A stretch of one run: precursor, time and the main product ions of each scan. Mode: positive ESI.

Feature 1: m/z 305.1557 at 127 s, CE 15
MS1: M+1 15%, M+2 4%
strong (>30%): 103.060 105.070 117.066 118.066 125.058 133.052 145.079 161.080 162.056 169.101 171.043 172.095 173.004 173.069 177.033 177.055 185.050 208.031 229.033 238.112 258.110 305.155

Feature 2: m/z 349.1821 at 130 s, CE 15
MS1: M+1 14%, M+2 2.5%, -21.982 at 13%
strong (>30%): 349.182
medium (5-30%): 103.055 120.079 128.048 131.083 135.082 143.046 148.078 148.970 155.085 164.069 168.027 174.053 174.092 175.098 176.068 176.073 177.056 179.085 220.002 253.115 277.106

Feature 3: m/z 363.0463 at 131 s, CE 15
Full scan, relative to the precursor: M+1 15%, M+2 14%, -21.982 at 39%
strong (>30%): 120.974 124.078 135.083 136.095 143.085 146.063 157.099 167.072 189.092 195.117 199.022 223.992 241.999 243.051 251.131 260.107 263.103 263.736 268.256 273.056 305.151 358.438

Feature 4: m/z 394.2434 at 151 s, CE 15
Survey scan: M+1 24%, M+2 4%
strong (>30%): 188.081 214.062 221.078 259.076 259.082
medium (5-30%): 109.066 133.075 161.072 163.075 174.089 186.063 187.074 188.085 189.080 189.085 215.066 216.078 218.087 219.060 219.066 260.087 297.088

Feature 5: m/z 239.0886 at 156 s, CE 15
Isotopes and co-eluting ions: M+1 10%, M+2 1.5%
strong (>30%): 100.022 103.055 105.002 105.036 108.051 124.124 127.004 145.067 153.022 159.071 165.068 167.086 168.091 178.034 179.984 205.020 239.088
medium (5-30%): 108.080 111.012 117.074 146.005 152.069

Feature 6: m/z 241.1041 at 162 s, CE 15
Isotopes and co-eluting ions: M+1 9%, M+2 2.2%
strong (>30%): 107.009 115.055 118.066 121.993 129.070 132.068 135.046 135.079 139.955 140.886 142.077 149.911 152.054 154.080 170.060 185.058 195.120 201.996 204.122 211.072 212.071 241.106

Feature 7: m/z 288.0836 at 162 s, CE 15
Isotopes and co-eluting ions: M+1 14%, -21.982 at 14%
strong (>30%): 103.054 115.053 120.089 126.011 133.033 144.997 145.970 153.018 160.075 160.119 163.957 170.001 188.039 189.057 201.051 211.096 245.072 245.092 247.057 252.172 272.060 288.083

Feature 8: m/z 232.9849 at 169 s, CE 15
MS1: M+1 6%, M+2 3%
strong (>30%): 104.962 106.065 117.116 117.835 119.087 130.065 131.070 131.086 132.994 133.100 133.110 148.193 153.030 160.188 174.869 181.010 182.849 185.018 186.069 208.074 222.189 223.096

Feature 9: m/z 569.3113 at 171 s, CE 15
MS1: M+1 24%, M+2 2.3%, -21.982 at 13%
strong (>30%): 569.309
medium (5-30%): 135.002 145.101 191.812 192.994 198.185 210.118 247.144 289.094 308.134 323.079 349.732 369.143 382.980 383.049 384.124 385.109 393.177 401.053 471.059 477.231 507.045

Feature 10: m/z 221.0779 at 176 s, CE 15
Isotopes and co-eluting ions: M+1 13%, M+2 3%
strong (>30%): 103.055 117.057 117.068 119.049 138.105 142.065 143.892 145.064 145.077 145.101 146.084 148.075 149.106 153.908 160.969 161.092 162.000 163.009 178.980 203.139 205.066 209.042

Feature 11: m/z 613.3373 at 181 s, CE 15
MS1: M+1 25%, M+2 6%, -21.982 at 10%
strong (>30%): 613.337

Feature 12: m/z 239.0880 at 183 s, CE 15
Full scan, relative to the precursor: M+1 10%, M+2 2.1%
strong (>30%): 109.050 111.964 122.060 123.065 142.075 146.095 220.128 220.135 221.137
medium (5-30%): 108.080 120.090 121.103 123.081 127.004 139.995 145.069 149.002 149.096 150.132 161.027 179.086 185.092

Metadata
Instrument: Waters SYNAPT G2-S
